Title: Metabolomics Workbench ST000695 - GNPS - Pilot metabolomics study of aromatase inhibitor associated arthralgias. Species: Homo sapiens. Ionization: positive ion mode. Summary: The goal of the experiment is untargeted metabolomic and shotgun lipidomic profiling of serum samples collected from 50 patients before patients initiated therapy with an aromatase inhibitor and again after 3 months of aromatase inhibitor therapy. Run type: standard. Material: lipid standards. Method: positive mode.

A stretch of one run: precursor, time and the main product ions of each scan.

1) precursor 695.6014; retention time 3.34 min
277.2650 = 1
350.3071 = 3
351.2258 = 1
351.3071 = 100
369.3208 = 1
580.5316 = 23
695.5950 = 24

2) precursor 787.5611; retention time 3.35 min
309.2088 = 18
327.2198 = 8
345.2265 = 1
383.2380 = 10
401.2573 = 7
443.1981 = 1
443.2656 = 98
461.2724 = 1
461.2865 = 1
475.2948 = 3
635.4766 = 5
635.5015 = 2
653.4891 = 10
727.5406 = 39
787.5568 = 100

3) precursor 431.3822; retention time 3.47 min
59.0635 = 2
116.9683 = 17
134.9791 = 3
152.9907 = 2
173.1384 = 2
193.1570 = 2
195.0355 = 62
228.1962 = 5
237.0831 = 100
244.1906 = 5
244.2538 = 1
311.2968 = 2
312.2986 = 5
326.9586 = 1
343.0185 = 1
431.3856 = 47

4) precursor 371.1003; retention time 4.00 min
59.0638 = 38
73.0478 = 14
111.0505 = 7
116.9680 = 26
129.0570 = 12
148.8878 = 5
195.0364 = 63
241.1764 = 12
250.9598 = 23
266.9980 = 68
268.2700 = 15
268.9763 = 16
281.0505 = 12
281.0703 = 4
285.0076 = 22
292.8574 = 6
311.0023 = 11
329.0056 = 6
353.0485 = 7
353.1964 = 5
354.3613 = 18
355.0707 = 100

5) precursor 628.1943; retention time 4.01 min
73.0484 = 2
149.0445 = 2
207.0327 = 4
223.0641 = 23
225.0429 = 2
241.0744 = 3
266.9992 = 15
268.9768 = 1
281.0516 = 17
285.0094 = 4
297.0826 = 8
299.0616 = 3
341.0186 = 16
355.0709 = 92
359.0288 = 3
371.1020 = 100
389.1119 = 2
429.0880 = 15
445.1205 = 27
593.1565 = 7
611.1675 = 5
628.1954 = 52

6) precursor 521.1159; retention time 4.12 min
131.0461 = 18
147.0577 = 9
191.0071 = 21
195.0342 = 78
207.0318 = 36
223.0639 = 78
250.8987 = 24
256.9630 = 19
281.0495 = 100
296.9339 = 13
299.0635 = 83
326.8829 = 14
342.0313 = 21
400.9733 = 8
416.8979 = 8
418.9853 = 32
430.0954 = 36
442.8098 = 16
458.9377 = 33
502.8717 = 35
502.8907 = 9
503.1186 = 35

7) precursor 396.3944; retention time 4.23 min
55.0579 = 2
57.0727 = 2
59.0626 = 100
71.0884 = 3
101.0601 = 6
113.1330 = 4
119.0715 = 2
149.0236 = 49
249.0722 = 5
261.1482 = 8
336.3311 = 4
361.2007 = 2
361.3211 = 2
361.3513 = 4
379.2113 = 22
379.3608 = 3
396.3921 = 29

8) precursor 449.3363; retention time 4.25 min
59.0628 = 93
60.0714 = 3
195.0365 = 7
255.0052 = 2
262.8250 = 3
282.9521 = 3
329.0235 = 1
343.0044 = 4
344.9558 = 1
376.9442 = 1
386.9675 = 3
387.0841 = 1
414.2927 = 4
414.3429 = 3
431.8954 = 4
432.3164 = 3
432.3369 = 1
449.3374 = 100

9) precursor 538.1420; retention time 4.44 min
191.0010 = 2
207.0320 = 30
209.0109 = 3
223.0634 = 100
225.0424 = 14
265.0210 = 1
281.0510 = 67
297.0823 = 10
299.0619 = 28
326.9653 = 1
415.0350 = 3
503.1060 = 9
521.1176 = 36
538.1438 = 25

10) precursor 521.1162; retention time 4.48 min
116.9708 = 2
195.0369 = 11
207.0325 = 32
223.0635 = 100
225.0426 = 17
281.0515 = 93
282.0570 = 2
297.0854 = 13
299.0614 = 32
503.1079 = 9
521.1181 = 30

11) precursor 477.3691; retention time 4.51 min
59.0619 = 70
195.0332 = 67
195.1204 = 8
196.0406 = 11
214.9542 = 6
282.0414 = 3
312.9821 = 25
334.9961 = 7
363.3146 = 11
371.1108 = 11
417.1647 = 8
435.1500 = 4
435.1750 = 21
436.3011 = 8
460.2935 = 17
477.3628 = 100

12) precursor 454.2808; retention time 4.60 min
101.0597 = 6
111.1282 = 2
143.9942 = 3
149.0246 = 9
155.9964 = 6
158.0094 = 3
159.0957 = 2
170.0104 = 14
184.0045 = 2
184.0236 = 12
198.0434 = 8
212.0511 = 4
212.0573 = 3
254.1045 = 4
296.1536 = 10
310.1724 = 6
376.2819 = 5
394.2614 = 89
394.2884 = 3
395.3047 = 3
413.2607 = 23
454.2834 = 100

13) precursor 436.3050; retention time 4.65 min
57.0698 = 1
71.0870 = 1
85.1011 = 2
98.9764 = 3
100.1153 = 1
127.1527 = 2
149.0224 = 8
167.0360 = 1
275.1653 = 3
279.1539 = 1
293.1696 = 1
374.2712 = 6
375.9947 = 1
376.2891 = 60
377.2934 = 1
391.2841 = 2
391.2976 = 1
392.2817 = 3
394.2985 = 20
419.3150 = 18
419.3895 = 1
436.3108 = 100

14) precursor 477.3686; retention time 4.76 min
59.0635 = 73
59.0866 = 1
195.0380 = 8
234.8849 = 3
356.9189 = 4
363.3104 = 2
404.1987 = 1
436.3047 = 7
436.3209 = 3
477.3685 = 100

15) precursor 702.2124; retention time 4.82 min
149.0443 = 2
207.0322 = 3
223.0635 = 15
266.9993 = 10
281.0510 = 18
285.0096 = 3
297.0825 = 10
299.0623 = 3
315.0928 = 3
341.0174 = 29
355.0705 = 71
359.0281 = 5
371.1017 = 65
429.0882 = 47
445.1201 = 46
463.1292 = 2
503.1073 = 2
519.1385 = 4
651.1441 = 2
667.1763 = 14
685.1857 = 3
702.2138 = 100

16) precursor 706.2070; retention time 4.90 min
225.0610 = 5
283.0496 = 6
299.0800 = 5
343.0173 = 10
355.0716 = 7
356.0714 = 9
357.0686 = 25
358.0681 = 12
359.0676 = 13
371.1006 = 6
372.1031 = 8
373.0998 = 23
374.1010 = 10
375.0967 = 11
431.0871 = 14
432.0901 = 8
433.0838 = 12
447.1178 = 14
448.1193 = 7
449.1179 = 12
671.1747 = 13
706.2114 = 100

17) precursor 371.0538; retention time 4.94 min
59.0631 = 36
116.9676 = 37
129.0526 = 4
134.9769 = 7
195.0361 = 82
232.9825 = 18
245.2242 = 4
250.9896 = 9
268.2618 = 8
268.9478 = 4
281.0528 = 4
293.0078 = 11
310.9750 = 6
310.9964 = 4
311.0127 = 11
329.0005 = 13
329.0132 = 16
353.0515 = 6
354.2227 = 4
354.3688 = 10
355.0579 = 12
371.0543 = 100

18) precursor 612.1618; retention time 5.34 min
207.0321 = 9
223.0638 = 26
225.0427 = 4
265.0193 = 2
266.9990 = 5
281.0515 = 100
285.0094 = 1
297.0826 = 70
299.0622 = 26
355.0699 = 82
371.1019 = 5
373.0811 = 9
400.9854 = 1
505.0848 = 2
595.1362 = 25
612.1636 = 56

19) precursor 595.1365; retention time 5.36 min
207.0321 = 7
223.0663 = 24
227.1743 = 11
265.0126 = 10
266.9979 = 7
281.0515 = 100
297.0824 = 67
299.0617 = 22
355.0714 = 98
370.8182 = 10
371.1088 = 10
373.0860 = 10
401.2034 = 33
410.8045 = 7
414.9426 = 7
458.0015 = 9
488.0638 = 22
516.8717 = 8
535.2802 = 27
578.1458 = 8
578.1661 = 12
595.1284 = 48

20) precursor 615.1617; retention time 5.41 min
207.0320 = 6
223.0638 = 13
224.0633 = 13
225.0594 = 14
226.0602 = 8
281.0511 = 24
282.0519 = 30
283.0492 = 32
284.0502 = 22
297.0821 = 19
298.0829 = 26
299.0792 = 28
300.0763 = 28
301.0591 = 8
302.0601 = 9
355.0693 = 14
356.0697 = 36
357.0687 = 40
358.0669 = 41
374.0894 = 8
598.1324 = 30
615.1625 = 100

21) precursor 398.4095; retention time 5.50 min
59.0626 = 100
116.9652 = 2
149.0231 = 6
151.0280 = 1
195.0564 = 3
278.0308 = 3
338.3443 = 10
338.9561 = 2
338.9836 = 1
340.3583 = 5
340.3674 = 1
345.2276 = 1
363.2316 = 3
363.3249 = 2
380.2772 = 2
380.3020 = 5
380.3794 = 3
381.2112 = 2
381.2397 = 2
381.3275 = 3
381.3734 = 2
398.4113 = 38

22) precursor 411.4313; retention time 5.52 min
59.0611 = 11
148.8895 = 10
149.0216 = 29
150.0272 = 21
167.0314 = 5
195.0373 = 35
217.0196 = 100
292.9990 = 10
327.2891 = 14
366.3664 = 4
394.2292 = 24
411.4284 = 36

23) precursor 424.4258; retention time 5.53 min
59.0625 = 100
59.0888 = 2
149.0178 = 2
149.0233 = 1
230.2471 = 5
239.1502 = 10
364.2032 = 5
379.2141 = 1
407.2637 = 2
407.3405 = 3
424.4274 = 34

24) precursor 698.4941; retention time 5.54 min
119.0843 = 8
267.2672 = 1
385.2787 = 6
413.3141 = 1
413.3357 = 2
413.3477 = 1
504.4339 = 1
515.3632 = 1
519.3646 = 3
533.3725 = 6
653.4253 = 11
653.4511 = 19
698.5005 = 100

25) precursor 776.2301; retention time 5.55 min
149.0437 = 1
207.0318 = 2
221.0836 = 1
223.0631 = 8
266.9978 = 7
281.0513 = 20
285.0106 = 2
297.0825 = 8
299.0607 = 4
341.0178 = 19
355.0703 = 55
359.0275 = 3
371.1018 = 54
389.1107 = 3
415.0367 = 3
429.0892 = 27
445.1203 = 29
503.1071 = 19
519.1384 = 7
725.1635 = 1
741.1931 = 19
776.2314 = 100

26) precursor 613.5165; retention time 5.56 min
203.1799 = 1
207.0323 = 2
208.0325 = 1
223.0631 = 4
224.0647 = 2
225.0414 = 1
267.0009 = 1
267.9993 = 1
281.0511 = 9
282.0522 = 9
297.0813 = 5
298.0825 = 5
299.0621 = 3
300.0609 = 2
327.2893 = 10
355.0697 = 9
356.0700 = 14
371.1038 = 2
372.1013 = 3
374.0845 = 1
596.1365 = 8
613.5190 = 100

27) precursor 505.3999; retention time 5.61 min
59.0623 = 71
89.0613 = 3
116.9685 = 3
195.0411 = 8
195.1214 = 4
196.0382 = 1
391.3377 = 18
395.0555 = 4
402.3089 = 4
408.3560 = 13
445.3771 = 7
505.3986 = 100

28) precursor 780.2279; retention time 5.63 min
283.0508 = 5
343.0176 = 5
355.0707 = 6
356.0705 = 6
357.0682 = 15
358.0674 = 5
359.0668 = 5
371.1031 = 5
372.1025 = 6
373.0989 = 15
374.0987 = 6
375.0991 = 5
431.0860 = 7
433.0859 = 4
447.1174 = 8
448.1168 = 4
449.1155 = 4
505.1068 = 4
506.1046 = 3
507.1049 = 5
745.1906 = 13
780.2285 = 100

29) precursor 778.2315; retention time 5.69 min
223.0638 = 3
281.0520 = 6
283.0490 = 4
297.0827 = 3
341.0180 = 5
343.0161 = 5
355.0697 = 15
356.0708 = 8
357.0681 = 14
371.1014 = 15
372.1022 = 9
373.0999 = 14
429.0886 = 6
430.0890 = 4
431.0862 = 9
445.1189 = 6
446.1208 = 4
447.1178 = 10
505.1060 = 7
521.1360 = 3
743.1934 = 13
778.2308 = 100

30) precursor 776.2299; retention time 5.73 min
147.0652 = 1
149.0446 = 1
207.0309 = 1
221.0839 = 1
223.0625 = 5
266.9987 = 4
281.0508 = 12
285.0104 = 1
297.0829 = 6
299.0641 = 2
341.0165 = 11
355.0699 = 36
359.0285 = 2
371.1005 = 36
389.1144 = 3
415.0374 = 2
429.0883 = 19
445.1191 = 20
503.1091 = 13
519.1384 = 5
741.1938 = 14
776.2314 = 100

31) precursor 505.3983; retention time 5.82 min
59.0623 = 34
195.0346 = 1
505.4028 = 100

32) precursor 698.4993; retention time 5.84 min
105.0693 = 5
135.0620 = 3
197.0777 = 18
215.0876 = 3
259.0952 = 8
277.1049 = 2
312.9833 = 1
329.0182 = 2
330.9925 = 1
391.0306 = 9
409.0547 = 1
413.3240 = 4
453.0499 = 3
525.0820 = 10
533.3774 = 3
543.0842 = 1
547.3651 = 2
603.1320 = 70
635.4156 = 1
653.4395 = 24
681.4362 = 3
698.4980 = 100

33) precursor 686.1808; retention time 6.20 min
207.0324 = 3
223.0639 = 11
225.0436 = 2
265.0224 = 1
266.9999 = 6
281.0517 = 21
285.0094 = 1
297.0829 = 10
299.0624 = 3
341.0177 = 4
355.0703 = 63
371.1018 = 39
373.0817 = 5
429.0898 = 14
445.1197 = 1
447.0996 = 2
579.0995 = 1
669.1545 = 3
686.1817 = 100

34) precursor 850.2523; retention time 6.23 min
221.0847 = 2
223.0640 = 6
266.9991 = 6
281.0519 = 15
297.0827 = 7
299.0623 = 2
341.0189 = 17
355.0710 = 72
359.0295 = 2
371.1021 = 59
389.1115 = 2
415.0374 = 3
429.0892 = 29
445.1207 = 35
463.1324 = 2
503.1075 = 10
519.1393 = 6
577.1259 = 5
593.1580 = 2
799.1838 = 1
815.2141 = 27
850.2497 = 100

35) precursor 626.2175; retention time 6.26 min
73.0498 = 3
195.0374 = 3
207.0323 = 6
223.0630 = 20
225.0459 = 1
239.0963 = 1
266.9981 = 12
281.0518 = 24
285.0086 = 3
297.0796 = 10
299.0592 = 4
341.0190 = 18
355.0715 = 76
359.0416 = 5
371.1033 = 71
429.0927 = 19
432.1060 = 4
445.1219 = 37
503.1021 = 2
503.1370 = 2
519.1453 = 18
626.2139 = 100

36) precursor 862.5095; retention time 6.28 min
233.1029 = 4
355.0636 = 1
429.0911 = 2
445.2072 = 11
463.2080 = 3
532.2352 = 31
579.5432 = 3
580.5231 = 2
715.4595 = 60
733.4774 = 2
802.4893 = 100
820.5053 = 7
821.4658 = 2
827.2305 = 3
855.1833 = 2

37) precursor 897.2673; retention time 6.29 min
59.0638 = 7
304.0256 = 1
579.5375 = 9
739.5496 = 13
820.4584 = 7
846.0783 = 2
897.2786 = 100

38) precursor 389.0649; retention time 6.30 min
116.9681 = 24
134.9789 = 4
152.9888 = 2
195.0363 = 100
371.0555 = 21
389.0640 = 6

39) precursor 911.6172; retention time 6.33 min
184.0734 = 18
717.5906 = 100
911.6166 = 20

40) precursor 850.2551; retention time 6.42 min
221.0847 = 1
223.0647 = 3
267.0014 = 2
281.0517 = 7
297.0825 = 4
299.0651 = 2
341.0186 = 8
355.0703 = 35
359.0331 = 2
371.1013 = 29
415.0301 = 3
429.0892 = 15
445.1203 = 17
463.1312 = 1
503.1129 = 5
519.1414 = 4
577.1211 = 3
593.1616 = 3
789.4963 = 2
790.4978 = 20
815.2122 = 15
850.2504 = 100

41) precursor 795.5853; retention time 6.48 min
579.5343 = 100
778.5571 = 15
795.5839 = 11

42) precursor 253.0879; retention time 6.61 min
59.0629 = 44
88.9373 = 2
114.9522 = 2
116.9681 = 62
134.9783 = 5
152.9888 = 2
195.0360 = 100
253.0893 = 12

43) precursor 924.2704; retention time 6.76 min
221.0844 = 1
223.0640 = 3
266.9992 = 3
281.0520 = 9
285.0101 = 1
297.0829 = 3
299.0620 = 2
341.0186 = 12
355.0710 = 44
359.0292 = 2
371.1025 = 43
415.0377 = 2
429.0898 = 36
445.1212 = 27
503.1076 = 5
519.1401 = 5
577.1273 = 1
593.1583 = 1
651.1475 = 2
873.2053 = 1
889.2344 = 23
924.2700 = 100

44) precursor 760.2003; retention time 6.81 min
73.0487 = 1
207.0322 = 1
223.0642 = 5
225.0433 = 1
266.9999 = 5
268.9793 = 1
281.0513 = 8
285.0099 = 1
297.0825 = 3
299.0621 = 2
341.0185 = 8
355.0698 = 42
359.0276 = 2
371.1014 = 45
373.0801 = 1
415.0392 = 1
429.0887 = 14
445.1197 = 13
447.1022 = 1
503.1124 = 1
653.1292 = 1
760.2008 = 100

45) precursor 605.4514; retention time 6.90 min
59.0622 = 33
195.0314 = 1
217.0156 = 20
354.2455 = 2
411.0518 = 16
475.3242 = 4
476.3132 = 4
514.3362 = 3
531.3391 = 3
532.3809 = 23
545.1465 = 6
545.3320 = 6
588.4393 = 43
605.4491 = 100

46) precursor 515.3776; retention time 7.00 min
59.0626 = 13
129.0518 = 2
195.0349 = 5
217.0161 = 3
237.0753 = 3
297.2366 = 2
298.2557 = 3
306.9514 = 2
312.2532 = 2
312.2719 = 1
455.2104 = 4
498.4545 = 25
498.4758 = 4
515.3830 = 100

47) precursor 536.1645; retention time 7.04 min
73.0479 = 2
147.0657 = 8
149.0452 = 4
207.0316 = 2
221.0835 = 5
223.0639 = 2
225.0432 = 1
265.0187 = 2
281.0513 = 70
297.0835 = 1
299.0624 = 13
324.9890 = 1
326.9659 = 11
341.0197 = 9
344.9766 = 1
355.0734 = 1
359.0288 = 2
415.0370 = 23
503.1075 = 30
519.1392 = 24
536.1663 = 100

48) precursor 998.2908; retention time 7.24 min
221.0843 = 2
223.0633 = 3
266.9986 = 3
281.0513 = 11
297.0821 = 3
299.0609 = 2
341.0174 = 12
355.0699 = 39
359.0282 = 2
371.1012 = 44
415.0370 = 3
429.0881 = 32
445.1192 = 29
503.1064 = 16
519.1368 = 5
593.1559 = 1
725.1619 = 1
741.1901 = 1
947.2184 = 1
963.2484 = 23
995.0743 = 1
998.2836 = 100

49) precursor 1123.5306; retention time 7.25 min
143.1187 = 4
143.1578 = 1
558.5433 = 14
571.5099 = 15
572.0061 = 7
575.5135 = 5
847.2723 = 44
847.7726 = 92
848.2747 = 6
1123.5331 = 100

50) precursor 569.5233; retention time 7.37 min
59.0628 = 33
195.0372 = 2
342.0982 = 1
357.2359 = 1
431.3238 = 1
449.0018 = 5
509.2270 = 1
511.3050 = 1
534.4523 = 1
534.4930 = 1
552.4445 = 1
552.5363 = 1
569.5249 = 100

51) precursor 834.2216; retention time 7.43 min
207.0316 = 1
223.0642 = 3
266.9997 = 3
281.0508 = 6
285.0103 = 1
297.0813 = 2
299.0616 = 2
341.0173 = 5
355.0699 = 25
359.0283 = 1
371.1013 = 28
415.0397 = 1
429.0880 = 10
445.1198 = 12
447.0990 = 2
503.1077 = 1
519.1376 = 1
521.1176 = 1
834.2195 = 100

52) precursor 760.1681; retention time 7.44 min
281.0421 = 4
283.0472 = 4
355.0770 = 32
371.0562 = 62
371.1030 = 44
372.0486 = 9
372.0600 = 22
372.0678 = 9
429.0833 = 28
429.1035 = 5
492.3381 = 27
503.1221 = 11
505.1200 = 16
565.0662 = 9
577.1227 = 17
579.5356 = 100
671.3262 = 19

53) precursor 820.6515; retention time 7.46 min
184.0737 = 12
762.6011 = 100
820.6546 = 15

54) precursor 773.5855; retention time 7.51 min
146.9811 = 1
184.0733 = 15
492.3461 = 2
579.5358 = 5
601.5167 = 8
725.5091 = 15
762.6000 = 100
763.6078 = 2
773.5909 = 23

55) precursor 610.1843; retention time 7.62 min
73.0486 = 1
147.0654 = 2
149.0441 = 1
221.0846 = 11
239.0948 = 1
266.9994 = 8
268.9797 = 1
281.0514 = 11
285.0096 = 2
299.0625 = 2
326.9659 = 2
355.0710 = 63
371.1009 = 2
400.9844 = 6
415.0378 = 5
489.0552 = 2
577.1263 = 3
593.1597 = 1
608.2263 = 1
610.1854 = 100

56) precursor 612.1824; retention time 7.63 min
73.0485 = 1
147.0644 = 1
221.0840 = 4
222.0865 = 1
223.0824 = 2
266.9991 = 3
268.0002 = 1
268.9955 = 3
281.0515 = 4
282.0527 = 2
283.0491 = 3
355.0702 = 15
356.0701 = 9
357.0684 = 27
373.0992 = 1
400.9861 = 1
401.9840 = 1
402.9831 = 3
417.0349 = 3
491.0541 = 2
579.1262 = 2
612.1836 = 100

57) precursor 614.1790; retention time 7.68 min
221.0829 = 2
222.0830 = 2
223.0844 = 4
224.0805 = 2
267.9980 = 2
268.9968 = 4
270.9957 = 2
283.0501 = 4
285.0427 = 1
355.0691 = 4
356.0717 = 6
357.0699 = 19
358.0674 = 9
359.0708 = 12
373.0947 = 2
402.9883 = 2
404.9941 = 3
417.0363 = 3
418.0392 = 2
581.1318 = 2
597.1567 = 1
614.1799 = 100

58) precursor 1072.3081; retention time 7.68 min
221.0846 = 2
223.0638 = 2
266.9996 = 3
281.0517 = 11
297.0829 = 3
299.0618 = 2
341.0187 = 10
355.0703 = 38
359.0285 = 2
371.1017 = 43
415.0366 = 2
429.0890 = 30
445.1206 = 33
503.1080 = 15
519.1389 = 6
577.1250 = 5
799.1841 = 2
815.2138 = 2
1021.2352 = 2
1037.2706 = 31
1068.8522 = 2
1072.3042 = 100

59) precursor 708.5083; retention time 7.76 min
439.2019 = 3
495.2657 = 18
551.3273 = 25
593.5369 = 1
607.3893 = 34
663.4528 = 69
708.5103 = 100

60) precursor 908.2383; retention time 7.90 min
221.0861 = 1
223.0627 = 1
266.9987 = 2
281.0498 = 5
285.0089 = 1
297.0835 = 2
299.0602 = 1
341.0171 = 5
355.0692 = 18
359.0269 = 1
371.1005 = 21
429.0877 = 10
445.1181 = 13
447.0944 = 1
503.1063 = 2
519.1358 = 2
521.1213 = 1
785.1143 = 1
785.1355 = 1
801.1616 = 3
908.2365 = 100

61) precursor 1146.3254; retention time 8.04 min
221.0843 = 2
223.0633 = 1
266.9991 = 2
281.0513 = 7
297.0826 = 2
299.0617 = 2
341.0184 = 7
355.0702 = 26
359.0282 = 1
371.1015 = 29
415.0360 = 2
429.0889 = 25
445.1205 = 24
503.1078 = 10
519.1388 = 5
577.1260 = 3
651.1450 = 2
889.2313 = 1
1095.2545 = 3
1111.2902 = 27
1142.6418 = 1
1146.3242 = 100

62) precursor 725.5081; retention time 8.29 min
59.0629 = 6
116.9682 = 6
134.9774 = 2
195.0362 = 100
425.3287 = 2
591.4932 = 1
621.0461 = 1
628.5054 = 4
690.4830 = 2

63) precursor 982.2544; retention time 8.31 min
223.0640 = 1
266.9987 = 1
281.0515 = 4
297.0824 = 2
299.0628 = 1
341.0188 = 4
355.0706 = 17
359.0280 = 1
371.1024 = 19
415.0343 = 1
429.0886 = 9
445.1205 = 13
503.1081 = 2
519.1398 = 2
982.2567 = 100
